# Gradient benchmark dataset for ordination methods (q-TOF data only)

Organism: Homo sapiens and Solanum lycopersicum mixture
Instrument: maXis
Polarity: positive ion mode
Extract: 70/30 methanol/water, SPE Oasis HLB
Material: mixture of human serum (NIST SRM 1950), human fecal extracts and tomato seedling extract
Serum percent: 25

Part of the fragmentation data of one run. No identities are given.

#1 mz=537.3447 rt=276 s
strong (>30%): 156.0771 110.0695 492.3223
medium (5-30%): 337.2508 510.3335 528.3413 493.3232 157.0801 446.3233 511.3365 185.1333 173.1344
weak (<5%): 319.2466 493.2888

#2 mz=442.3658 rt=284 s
strong (>30%): 442.3673
weak (<5%): 157.0990 168.0777 181.0877 126.0926 201.1367 265.0974 105.0698 223.0922 143.0711 166.0953

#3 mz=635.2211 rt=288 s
strong (>30%): 510.1370
medium (5-30%): 511.1415 180.0997 126.0883 512.1432 331.1649 345.0596 177.0571 162.1134 203.0714 211.0741 216.0701 237.1394 137.0972

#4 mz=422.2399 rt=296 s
strong (>30%): 295.1446 130.0639 255.1457 297.1564
medium (5-30%): 166.0858 180.1011 296.1466 256.1543 185.1127 131.0632 199.1232 331.2124 250.1720 404.2451

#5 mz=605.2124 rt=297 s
strong (>30%): 480.1289
medium (5-30%): 481.1328 315.0501 479.1214
weak (<5%): 482.1339 406.0939 478.1142 339.2223 605.2072

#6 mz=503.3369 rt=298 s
strong (>30%): 255.1865 256.1924
medium (5-30%): 503.3386 379.2592 380.2655 257.2017 378.2542 157.0146 147.0441 209.1180 282.1166 337.2091 201.1684 351.0983

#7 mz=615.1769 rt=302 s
strong (>30%): 615.1810
medium (5-30%): 556.1658 557.1633
weak (<5%): 597.1650 613.2981 134.0932 323.1350 106.0665 121.0617 613.2126 137.0623 130.0744 297.1229 327.6997

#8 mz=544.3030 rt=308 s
strong (>30%): 162.1124
medium (5-30%): 485.2296 163.1145 341.1963 253.1338 420.2285 135.1193 207.1710 422.2355 526.0851 490.0596 529.3415 195.0993 421.1978

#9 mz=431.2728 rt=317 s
strong (>30%): 431.2752
medium (5-30%): 289.2205 161.1290 109.1009 197.0555 85.0709 201.1616 111.1149 95.0683 414.1559 130.0883 187.1439 174.1369 214.1333

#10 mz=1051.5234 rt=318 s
strong (>30%): 433.3300 415.3226 163.0596 295.1010 145.0505 289.2156
medium (5-30%): 416.3258 325.1138 434.3326 115.0405 133.0487 259.0865 271.2047 155.0715

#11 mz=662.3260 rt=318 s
strong (>30%): 341.1842 121.0655
medium (5-30%): 203.1155 342.1852 324.1786 204.1242 337.2012 341.1161 536.1422 323.1815 602.0285 339.2102 521.9637 292.1519

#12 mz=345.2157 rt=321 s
strong (>30%): 285.1975 284.2010 146.0593 219.0759
medium (5-30%): 184.0735 147.0538 286.2006 187.0857 216.0677 345.2142 161.0697 206.0673 185.0764 170.0601

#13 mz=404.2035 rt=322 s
strong (>30%): 105.0706 121.0639
medium (5-30%): 93.0709 106.0731 103.0555 91.0503 119.0873 337.2027 319.1881 117.9585 100.0792 233.1303 125.9940 133.0989

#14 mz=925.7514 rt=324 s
strong (>30%): 187.1068
medium (5-30%): 209.0924 188.1108 129.1014 612.3681 428.2526 316.1454
weak (<5%): 499.2848 298.1390 557.2921 197.1616 706.3349 181.0992 472.3095

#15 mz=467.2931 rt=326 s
strong (>30%): 467.2968
medium (5-30%): 189.1225 130.0853 184.0745 190.1247 365.2757 121.0670 343.1598 295.1590 339.2211 128.1090 149.1328 215.1726 465.2333

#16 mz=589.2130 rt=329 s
strong (>30%): 464.1343
medium (5-30%): 465.1344 558.0146 559.0170 241.0902 197.0105 589.2113 183.0643 466.1471 126.0912 161.1296
weak (<5%): 455.9793 315.1661 586.0522

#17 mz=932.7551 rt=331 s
strong (>30%): 187.1071
medium (5-30%): 129.1015 209.0903 188.1117 298.1404 499.2857 316.1508 242.1841
weak (<5%): 181.0997 201.1228 228.1344 428.2494 612.3740 613.3702

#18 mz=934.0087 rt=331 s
strong (>30%): 187.1071
medium (5-30%): 188.1100 209.0906 129.1004 242.1899
weak (<5%): 316.1505 428.2478 499.2859 298.1342 612.3737 84.0783

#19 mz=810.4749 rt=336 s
strong (>30%): 354.1163 372.1269 196.0971 810.4846
medium (5-30%): 355.1199 261.1840 373.1351 235.1714 205.1953 189.1660 201.1650 178.0850 191.1788 336.2983

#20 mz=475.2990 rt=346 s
strong (>30%): 475.2994
medium (5-30%): 131.0832 165.0928 299.2393 135.1137 281.2219 473.3627 161.1316 147.1162 339.2240 149.0988 185.1304 255.2110 159.1143

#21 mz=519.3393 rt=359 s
strong (>30%): 141.0659 519.3406
medium (5-30%): 417.3129 142.0710 431.2453 486.4009 413.2389 517.3489
weak (<5%): 449.2529 414.2384 504.4193 459.3270 100.0738 143.0732

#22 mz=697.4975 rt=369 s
strong (>30%): 413.2660
medium (5-30%): 414.2704 307.2263
weak (<5%): 415.2715

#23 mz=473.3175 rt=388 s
strong (>30%): 137.0452 177.1644 233.1546 187.1489
medium (5-30%): 138.0497 219.1360 196.0600 178.0513 473.3216 173.1299 145.1035 149.1300 178.1690 189.1651

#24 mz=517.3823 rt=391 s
strong (>30%): 517.3829 184.0743
medium (5-30%): 487.3792 515.3687 457.2328 488.3766 109.0635
weak (<5%): 146.9769 123.0457 123.0801 121.0610 458.2424 465.2450 195.1004

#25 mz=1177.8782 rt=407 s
strong (>30%): 357.2782
medium (5-30%): 358.2817 375.2890 785.5916 339.2682
weak (<5%): 786.5947 376.2916

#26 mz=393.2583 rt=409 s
strong (>30%): 393.2597
medium (5-30%): 391.2441 117.0704 185.1348
weak (<5%): 157.0969 123.1238 221.1506 173.1351 199.0236 261.2284

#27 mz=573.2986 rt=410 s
strong (>30%): 313.2724
medium (5-30%): 314.2765 155.0111 239.2344 261.0380

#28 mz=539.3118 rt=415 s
strong (>30%): 483.2474 104.1065
medium (5-30%): 337.2723 146.9813 502.3294 473.2003 184.0730 337.2060
weak (<5%): 240.0976 484.2563 319.1951

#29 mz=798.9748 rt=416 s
strong (>30%): 104.1067 483.2484 542.3275
medium (5-30%): 502.3290 520.3411 184.0733 543.3170 105.1102 503.3297 337.2727 487.3379 473.1934 484.2517 502.2771

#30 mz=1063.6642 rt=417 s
strong (>30%): 520.3406 544.3391 184.0743 542.3210 521.3456
medium (5-30%): 545.3426 104.1066 1063.6759 483.2438 543.3222 484.2495
weak (<5%): 526.3312 522.3546 546.3456

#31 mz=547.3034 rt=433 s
strong (>30%): 184.0733 532.3054
medium (5-30%): 492.3107 339.2658 530.2578 493.3149 185.0771 321.2537 522.2859
weak (<5%): 236.0887 384.2926 163.1420 533.3185 105.0703

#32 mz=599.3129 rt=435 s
strong (>30%): 339.2879
medium (5-30%): 340.2914 155.0104 98.9814 265.2503 135.1184
weak (<5%): 341.2935 121.1020 173.0213

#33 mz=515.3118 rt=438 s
strong (>30%): 459.2477 104.1065
medium (5-30%): 313.2728 146.9817 478.3292 184.0735
weak (<5%): 460.2494 415.2205 216.9787 240.0980 478.2647

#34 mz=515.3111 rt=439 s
strong (>30%): 459.2473 104.1066
medium (5-30%): 313.2735 146.9810 478.3294 184.0728
weak (<5%): 460.2537 478.2605 162.9458 216.9812 449.1958

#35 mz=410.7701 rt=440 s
strong (>30%): 184.0721 267.1613 104.1074 228.9766
medium (5-30%): 296.0587 331.2105 240.1023 180.9559 112.9899 249.1549 172.9513 216.9793 198.9658 162.9441

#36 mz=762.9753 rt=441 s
strong (>30%): 104.1064
medium (5-30%): 459.2429 184.0726 478.3255 518.3177 479.3267 496.3383 515.3160 105.1087 313.2726 460.2446 478.2633
weak (<5%): 515.8137 104.0832

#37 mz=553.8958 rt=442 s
strong (>30%): 267.1640 478.3275 184.0745 240.0974 313.2018 410.7712
medium (5-30%): 449.2013 104.1077 479.3334 296.0565 325.2021 228.9780 249.1545 331.2113

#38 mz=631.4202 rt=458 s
strong (>30%): 335.1891 353.1994 317.1770
medium (5-30%): 336.1918 354.2024 318.1801
weak (<5%): 358.2079 337.1875

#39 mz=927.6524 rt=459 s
strong (>30%): 335.1884 353.1995 595.4009
medium (5-30%): 317.1780 336.1917 354.2029 613.4142 631.4247 596.4059 371.2099 614.4146
weak (<5%): 632.4289 318.1835

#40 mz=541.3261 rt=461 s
strong (>30%): 485.2631
medium (5-30%): 104.1068 339.2895 146.9815 486.2682 504.3410 184.0724 475.2100
weak (<5%): 339.2177 441.2410

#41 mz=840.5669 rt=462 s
strong (>30%): 544.3362 485.2627
medium (5-30%): 104.1068 545.3403 486.2663 546.3439
weak (<5%): 146.9807

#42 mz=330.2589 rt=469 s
strong (>30%): 119.0846
medium (5-30%): 212.2379 91.0525 120.0876
weak (<5%): 150.1371 109.0985 215.0360 212.2085

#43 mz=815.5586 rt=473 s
strong (>30%): 419.2772 420.2790
medium (5-30%): 416.2462 415.2458 359.2549 417.2556 421.2771
weak (<5%): 419.2068

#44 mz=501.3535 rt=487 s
strong (>30%): 501.3542
medium (5-30%): 499.3808 147.0928
weak (<5%): 499.3333 140.0770 148.0939 95.0808 470.3728 337.2632 205.1526 355.2195 498.2892 184.0778 438.2775

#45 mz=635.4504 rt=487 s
strong (>30%): 355.2145 337.2047
medium (5-30%): 338.2042 134.0595 356.2156 152.0693 321.2442 335.2554 261.0981 353.1746 341.1992 145.1035 319.2035 373.2306

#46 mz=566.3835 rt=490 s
strong (>30%): 165.0904
medium (5-30%): 166.0949 427.3558 205.1211
weak (<5%): 191.1057 426.3443 428.3563

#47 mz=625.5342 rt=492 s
strong (>30%): 622.0286 623.0316
medium (5-30%): 540.0063 624.0323 541.0098 477.9889 558.0176
weak (<5%): 295.2623 393.9707 475.9931 415.9719 317.2081 455.9892 413.9758

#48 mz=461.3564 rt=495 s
strong (>30%): 149.0944 165.0914
medium (5-30%): 429.3848 150.0996 191.1112 151.0730 166.0912 430.3740 163.1097 133.1027 189.1256
weak (<5%): 123.0407 217.1250 431.3848

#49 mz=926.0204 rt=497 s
strong (>30%): 484.2208 371.1389 597.3056 456.2251 668.3466 343.1443
medium (5-30%): 739.3934 598.3112 171.1106 274.0867 485.2198 810.4225 143.1168 442.2772

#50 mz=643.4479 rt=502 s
strong (>30%): 317.2071
medium (5-30%): 318.2102 349.2355 320.2546 561.3942
weak (<5%): 318.1747 319.2143

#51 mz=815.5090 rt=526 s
strong (>30%): 815.5120
weak (<5%): 490.3286 524.3674 184.0688 104.1067 353.1975 481.2519 359.1515 487.2707 361.2681 254.0638 478.3095 387.2481 578.2956

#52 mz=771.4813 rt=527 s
strong (>30%): 771.4864
medium (5-30%): 351.2532
weak (<5%): 184.0713 352.2594 445.7975 506.3499 351.2057 507.3625 104.1036 240.0921 445.2690 294.2504 367.2274 393.2520

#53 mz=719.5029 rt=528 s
strong (>30%): 391.2449
medium (5-30%): 351.2493 392.2489 352.2529
weak (<5%): 353.2621 331.2241

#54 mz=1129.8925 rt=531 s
strong (>30%): 359.2936
medium (5-30%): 360.2970 341.2837
weak (<5%): 323.2729 195.1373 342.2865

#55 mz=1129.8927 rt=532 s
strong (>30%): 359.2936
medium (5-30%): 360.2969 341.2834 323.2724
weak (<5%): 195.1375 342.2863 149.1320 249.1841 209.1530

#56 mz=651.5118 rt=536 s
strong (>30%): 351.2498
medium (5-30%): 352.2534 323.2550 337.2715
weak (<5%): 336.1752

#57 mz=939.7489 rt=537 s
strong (>30%): 639.4860 357.2307 640.4898
medium (5-30%): 339.2195 358.2336 375.2413 641.4941
weak (<5%): 340.2238

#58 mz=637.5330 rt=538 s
strong (>30%): 337.2708 323.2553
medium (5-30%): 338.2740 339.2198 357.2304 324.2590

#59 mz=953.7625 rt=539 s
strong (>30%): 639.4858 653.5012 357.2310 654.5043 640.4904
medium (5-30%): 339.2205 358.2356 336.1748 375.2414 641.4937 655.5083 340.2219 618.4286
weak (<5%): 337.1763

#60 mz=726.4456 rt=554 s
strong (>30%): 360.1745 371.2560 332.1818
medium (5-30%): 361.1767 173.9597 191.9709 330.1627 389.2653 362.1486 333.1906 375.2204 390.2669 174.9671 331.1666

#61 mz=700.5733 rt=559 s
strong (>30%): 363.2861 360.2784
medium (5-30%): 360.7804 190.1293 364.2897 199.1351
weak (<5%): 361.2808

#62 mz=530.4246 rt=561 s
strong (>30%): 190.1295 360.2784 181.1239 321.2077 199.1342
medium (5-30%): 360.7810 98.9742 169.1242 379.2510 322.2119 303.1985 172.1202 160.1189 323.2252

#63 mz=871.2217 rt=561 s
strong (>30%): 360.2780 360.7805
medium (5-30%): 361.2812 530.4277 190.1306 199.1358
weak (<5%): 530.9280

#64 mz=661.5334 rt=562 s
strong (>30%): 321.2394
medium (5-30%): 322.2419 363.2851
weak (<5%): 364.2898

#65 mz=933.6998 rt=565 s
strong (>30%): 635.4549 636.4581 355.2150
medium (5-30%): 337.2040 637.4612 373.2252 356.2184

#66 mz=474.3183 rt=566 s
strong (>30%): 196.0604 178.0496
medium (5-30%): 160.0389 197.0630 134.0598 179.0527 355.2161 153.0409
weak (<5%): 132.0436 161.0428

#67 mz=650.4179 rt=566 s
strong (>30%): 371.1884 350.1531
medium (5-30%): 373.1884 353.1758 321.2390 372.1904 370.1868 271.0839 334.1585 352.1704 355.1788 215.0567 273.0786 332.1428

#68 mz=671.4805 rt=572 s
strong (>30%): 373.2346
medium (5-30%): 374.2357 321.2393

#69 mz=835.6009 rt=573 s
strong (>30%): 485.3578 486.3627
medium (5-30%): 373.2346 484.3522 573.4883 487.3613

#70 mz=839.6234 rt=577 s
strong (>30%): 485.3588
medium (5-30%): 486.3614 484.3537
weak (<5%): 487.3685 377.2678

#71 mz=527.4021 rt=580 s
strong (>30%): 189.1221 358.2637 198.1273 377.2365
medium (5-30%): 98.9747 358.7635 335.2247 378.2389 359.2660 321.2816
weak (<5%): 116.9859 190.1230 199.1288 109.1013

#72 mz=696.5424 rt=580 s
strong (>30%): 358.2625 361.2702 358.7643
medium (5-30%): 189.1219 198.1271 359.2662 362.2737 377.2358

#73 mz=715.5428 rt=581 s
strong (>30%): 377.2654 361.2708
medium (5-30%): 378.2692 362.2738

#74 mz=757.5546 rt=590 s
strong (>30%): 403.2819 377.2665 184.0721 404.2850
medium (5-30%): 400.2520 375.2524 378.2723 399.2512 401.2577 402.2664 376.2458 376.3182 377.1928
weak (<5%): 719.9345

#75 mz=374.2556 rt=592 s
strong (>30%): 337.2047 319.1939 131.0005
medium (5-30%): 338.2064 149.0126 320.1947 95.0846 263.2354 119.0862 105.0684
weak (<5%): 355.2127 109.1013 223.0467 175.1457

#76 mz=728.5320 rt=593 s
strong (>30%): 377.2652 374.2580 374.7589
medium (5-30%): 197.1192 337.2039 375.2598 378.2687 319.1945 243.1425 263.2362 393.2315 337.2730
weak (<5%): 131.0012 149.0113

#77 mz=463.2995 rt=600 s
strong (>30%): 463.3015 165.0908 403.2805
medium (5-30%): 404.2816 149.0969 205.1192 191.1088 177.0934 151.0751 281.1761 206.1230 461.3239
weak (<5%): 166.0940 137.0980

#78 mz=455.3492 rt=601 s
strong (>30%): 455.3539
medium (5-30%): 397.3259 121.1038 297.2130 201.1664 301.2183 177.1593 85.0292 147.1187 107.0828 217.1566 438.3542 437.3322 317.1729

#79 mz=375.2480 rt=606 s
strong (>30%): 375.2499
medium (5-30%): 335.1880 349.2075 317.1771 213.0355 281.0807 145.1018 181.0339 119.0818 331.1980 83.0487 341.1721 120.0827 165.9685

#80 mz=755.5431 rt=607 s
strong (>30%): 375.2487 403.2810
medium (5-30%): 376.2533 404.2846

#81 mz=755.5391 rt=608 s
strong (>30%): 375.2499 403.2813
medium (5-30%): 376.2527 404.2852
weak (<5%): 377.2543

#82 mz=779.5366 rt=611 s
strong (>30%): 403.2814 399.2493
medium (5-30%): 400.2544 401.2639 125.0199
weak (<5%): 404.2826 375.2509

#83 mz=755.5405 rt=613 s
strong (>30%): 375.2497 403.2807
medium (5-30%): 376.2528 404.2840 401.2646 184.0719 592.4420 402.2696
weak (<5%): 377.2553 610.4478

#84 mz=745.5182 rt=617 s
strong (>30%): 375.2500
medium (5-30%): 376.2525 393.2608 394.2652
weak (<5%): 262.1794 392.3125

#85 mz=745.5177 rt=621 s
strong (>30%): 375.2500 393.2600
medium (5-30%): 376.2537 394.2640 403.2805
weak (<5%): 125.0201 404.2856 395.2665 377.2579

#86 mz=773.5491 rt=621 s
strong (>30%): 393.2602 403.2807
medium (5-30%): 401.2650 394.2631 404.2849 402.2695
weak (<5%): 395.2668 405.2930

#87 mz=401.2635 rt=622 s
strong (>30%): 401.2611
medium (5-30%): 135.1166 118.9651 311.1913 107.0826 150.9551
weak (<5%): 399.3266 188.1058 353.9576 144.9734 121.1060 382.2624 98.9764 175.1472

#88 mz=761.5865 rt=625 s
strong (>30%): 379.2812 405.2972
medium (5-30%): 380.2838 406.2996 403.2814 393.2597 401.2666 402.2687
weak (<5%): 184.0725 404.2840 376.2560

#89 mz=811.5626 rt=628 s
strong (>30%): 433.2906
medium (5-30%): 434.2945 401.2656 402.2687
weak (<5%): 435.2985

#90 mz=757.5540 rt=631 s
strong (>30%): 401.2653
medium (5-30%): 402.2692 379.2809 380.2844

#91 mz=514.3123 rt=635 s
strong (>30%): 178.0489 372.2557 160.0384 412.2838 238.0710 354.2409
medium (5-30%): 514.3174 413.2881 134.0603 373.2545 220.0601 454.2950 242.1174 196.0600
